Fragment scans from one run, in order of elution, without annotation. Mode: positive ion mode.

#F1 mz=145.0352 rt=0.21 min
Ion m/z = 59.9410 84.9598 97.0076 99.0441 100.0244 115.9542 117.9697 122.0192 128.0193 133.9645
Abund = 7 21 9 10 4 6 5 100 10 5

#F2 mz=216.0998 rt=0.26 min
Ion m/z = 80.9480 84.9601 90.9765 133.9299 151.9409 152.9389 157.0261 158.0298 198.1128 216.1003
Abund = 36 7 10 2 6 13 100 2 2 15

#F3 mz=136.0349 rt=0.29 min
Ion m/z = 75.9356 76.9332 84.9598 94.9435 97.0076 99.0033 113.0189 117.9594 122.0192 136.0353
Abund = 13 15 10 8 12 19 38 15 100 24

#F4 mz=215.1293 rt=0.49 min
Ion m/z = 84.9597 90.9034 141.0008 157.0262 158.9284 176.9388 204.9334 215.1293
Abund = 11 2 3 16 4 4 4 100

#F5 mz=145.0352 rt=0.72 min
Ion m/z = 71.0495 84.9598 97.0077 98.0961 99.0440 102.9704 120.9807 121.9660 122.0192 127.0390
Abund = 4 44 10 5 17 9 4 9 100 4

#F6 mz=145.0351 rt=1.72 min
Ion m/z = 71.0496 84.9597 97.0075 99.0440 102.9703 104.0088 120.9811 121.9661 122.0191 127.0391
Abund = 4 45 11 13 9 3 3 7 100 4

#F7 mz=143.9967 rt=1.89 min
Ion m/z = 84.9597 97.0075 98.0964 99.0439 102.9702 120.0235 120.9806 121.9659 122.0191 125.0232
Abund = 100 15 6 4 18 41 6 5 55 4

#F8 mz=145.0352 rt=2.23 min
Ion m/z = 71.0494 84.9597 97.0076 98.0965 99.0439 102.9703 104.0085 121.9660 122.0191 145.0353
Abund = 3 31 11 3 9 6 3 9 100 2

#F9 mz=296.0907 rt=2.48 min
Ion m/z = 52.9465 161.1059 178.8792 232.9275 250.9377 296.0907
Abund = 6 6 6 42 13 100

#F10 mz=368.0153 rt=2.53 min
Ion m/z = 140.0127 271.9991 290.0154 326.9906 344.9996 346.0004 363.0097
Abund = 6 7 7 20 100 9 24

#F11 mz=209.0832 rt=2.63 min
Ion m/z = 70.0655 84.9598 102.9704 120.9816 125.9864 143.9961 149.0602 181.0988 204.1185 209.0840
Abund = 5 100 22 6 12 22 18 5 3 18

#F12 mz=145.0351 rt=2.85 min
Ion m/z = 71.0495 78.9971 84.9598 97.0076 99.0441 102.9702 104.0086 121.9661 122.0192 145.0353
Abund = 2 2 23 9 7 5 3 9 100 2

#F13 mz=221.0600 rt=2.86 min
Ion m/z = 107.0602 108.0681 159.0795 169.0635 170.0713 185.0821 186.0899 187.0935 204.0326 221.0589
Abund = 2 5 1 2 1 18 51 2 1 100

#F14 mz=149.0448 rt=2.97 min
Ion m/z = 89.9398 97.0076 107.9504 121.0285 122.0187 125.9609 130.0286 130.9663 139.9818 149.0446
Abund = 32 34 46 72 36 64 100 73 22 41

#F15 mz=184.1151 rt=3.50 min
Ion m/z = 60.9581 79.0210 81.0698 84.9598 93.0365 95.0158 102.9701 143.9968 161.0990 162.0067
Abund = 17 5 15 100 8 42 6 9 28 9

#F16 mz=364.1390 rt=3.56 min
Ion m/z = 139.9428 176.1074 193.8236 205.8828 222.1123 250.1073 364.1387
Abund = 6 12 5 6 12 8 100

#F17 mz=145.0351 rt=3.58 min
Ion m/z = 62.9293 78.9972 84.9597 97.0074 99.0438 102.9702 104.0086 121.9662 122.0191 145.0349
Abund = 2 2 17 9 5 4 2 10 100 3

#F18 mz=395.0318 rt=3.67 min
Ion m/z = 243.1389 349.0274 352.0141 355.0427 367.0384 368.0434 370.0269 385.0490 386.0550
Abund = 4 15 7 6 97 4 17 100 6

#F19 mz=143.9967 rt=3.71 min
Ion m/z = 60.9580 78.9973 84.9597 97.0075 98.0963 102.9701 120.0235 120.9806 121.9663 122.0191
Abund = 7 6 84 29 6 17 66 7 12 100

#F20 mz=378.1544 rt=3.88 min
Ion m/z = 63.0702 69.0332 73.0981 115.8592 187.9026 188.1079 213.1261 216.1020 217.1081 218.1176
Abund = 2 2 2 2 2 10 2 100 12 4

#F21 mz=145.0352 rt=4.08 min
Ion m/z = 62.9295 78.9973 84.9598 97.0076 99.0442 102.9703 117.0698 121.9661 122.0192 145.0354
Abund = 3 2 15 10 5 2 2 14 100 2

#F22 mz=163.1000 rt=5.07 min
Ion m/z = 72.9373 82.0138 100.0242 113.9636 116.9661 118.0352 139.9815 140.0295 140.9725 163.0977
Abund = 16 8 72 44 17 31 42 22 18 100

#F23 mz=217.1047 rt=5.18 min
Ion m/z = 51.0403 63.8939 74.0133 90.9926 149.0113 200.1277 217.1048
Abund = 6 5 6 8 7 36 100

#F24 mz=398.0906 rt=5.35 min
Ion m/z = 258.0801 276.0902 298.0741 316.0852 328.0862 334.0959 346.0959 360.0746 370.0597 398.0908
Abund = 7 21 16 63 9 18 6 6 14 100

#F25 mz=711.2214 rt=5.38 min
Ion m/z = 276.0900 298.0742 316.0854 328.0854 334.0967 346.0967 370.0588 398.0909 399.0941 416.1013
Abund = 5 3 13 3 3 3 5 100 8 26

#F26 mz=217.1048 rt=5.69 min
Ion m/z = 60.0666 115.9894 153.9374 157.0266 198.1123 200.1282 217.1049
Abund = 4 5 9 6 16 22 100

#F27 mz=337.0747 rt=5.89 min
Ion m/z = 152.8252 174.1203 272.3044 299.0616 337.0748
Abund = 2 2 3 3 100

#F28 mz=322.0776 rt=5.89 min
Ion m/z = 59.9578 223.9494 281.0520 283.0302 299.0616 300.0599
Abund = 2 2 11 21 100 13

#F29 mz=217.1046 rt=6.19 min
Ion m/z = 151.9383 153.9371 157.0266 198.1114 200.1281 217.1048
Abund = 7 5 4 5 23 100

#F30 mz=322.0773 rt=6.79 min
Ion m/z = 91.0574 220.0657 265.0197 266.9971 281.0509 283.0292 299.0609 300.0615
Abund = 1 1 2 2 10 13 100 11

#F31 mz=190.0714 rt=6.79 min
Ion m/z = 121.0281 148.0869 149.0233 149.0432 149.0831 150.0269 151.0243 167.0554 168.0551 169.0347
Abund = 5 3 100 17 1 4 7 51 2 24

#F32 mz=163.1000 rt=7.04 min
Ion m/z = 72.9374 82.0139 90.9476 100.0242 105.0335 113.9636 118.0346 122.0712 131.9741 163.0978
Abund = 28 4 11 35 13 82 12 5 36 100

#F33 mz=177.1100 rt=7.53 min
Ion m/z = 70.9418 111.9679 117.0335 119.0490 135.9261 136.0866 136.0976 137.0701 145.0285 153.9368
Abund = 17 21 23 84 17 34 16 17 100 61

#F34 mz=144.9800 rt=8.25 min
Ion m/z = 62.9294 84.0808 98.0963 99.0439 103.9554 120.9650 121.9661 126.0372 144.9820
Abund = 20 4 2 3 9 2 100 1 5

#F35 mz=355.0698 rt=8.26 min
Ion m/z = 61.0107 73.0470 91.0573 93.0365 95.0159 117.0729 131.0889 268.9771 285.0092 355.0695
Abund = 8 40 100 14 18 10 9 9 48 33

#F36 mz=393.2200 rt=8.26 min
Ion m/z = 83.9383 307.1344 309.1488 311.1655 327.1595 329.1408 329.1776 330.1804 347.1881 352.1940
Abund = 4 20 30 7 9 6 100 5 40 5

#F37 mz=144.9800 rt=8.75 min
Ion m/z = 62.9294 84.0808 103.9555 121.9661 122.9706 144.9821
Abund = 23 2 11 100 1 5

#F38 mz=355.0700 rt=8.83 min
Ion m/z = 73.0470 79.0211 91.0573 93.0366 95.0160 117.0730 131.0885 268.9795 285.0093 355.0697
Abund = 37 11 100 13 19 11 8 8 51 29

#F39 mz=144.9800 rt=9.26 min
Ion m/z = 62.9294 84.0809 103.9555 120.9650 121.9661 144.9822
Abund = 22 2 11 1 100 5

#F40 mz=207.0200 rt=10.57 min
Ion m/z = 74.9376 115.9641 116.9717 133.9746 156.9906 165.0623 165.1127 165.9912 166.0833 184.0015
Abund = 2 100 7 35 5 1 2 5 2 11

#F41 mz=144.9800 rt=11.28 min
Ion m/z = 62.9294 84.0808 103.9555 121.9661 144.9823
Abund = 23 4 10 100 4

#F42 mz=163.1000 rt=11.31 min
Ion m/z = 114.0833 121.0766 122.0713 123.0788 163.0976
Abund = 5 5 45 9 100

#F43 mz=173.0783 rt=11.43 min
Ion m/z = 94.0719 127.8761 173.0791
Abund = 6 7 100

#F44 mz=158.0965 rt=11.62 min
Ion m/z = 90.9765 102.0911 104.1010 135.8385 158.0968
Abund = 6 10 4 4 100

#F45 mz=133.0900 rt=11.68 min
Ion m/z = 66.8879 87.0262 89.0017 89.0597 91.0541 98.0070 105.0698
Abund = 4 8 8 100 5 16 4

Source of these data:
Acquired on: Q Exactive
Study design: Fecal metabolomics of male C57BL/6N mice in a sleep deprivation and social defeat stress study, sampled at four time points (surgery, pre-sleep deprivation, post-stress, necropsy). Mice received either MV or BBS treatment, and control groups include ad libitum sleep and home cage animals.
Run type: standard
Material: six sulfonamide standard mix
Method: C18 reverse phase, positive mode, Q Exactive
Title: ONR Primary - Stool
Tags: sleep, GNPS, ONR, Stool, Metabolomics
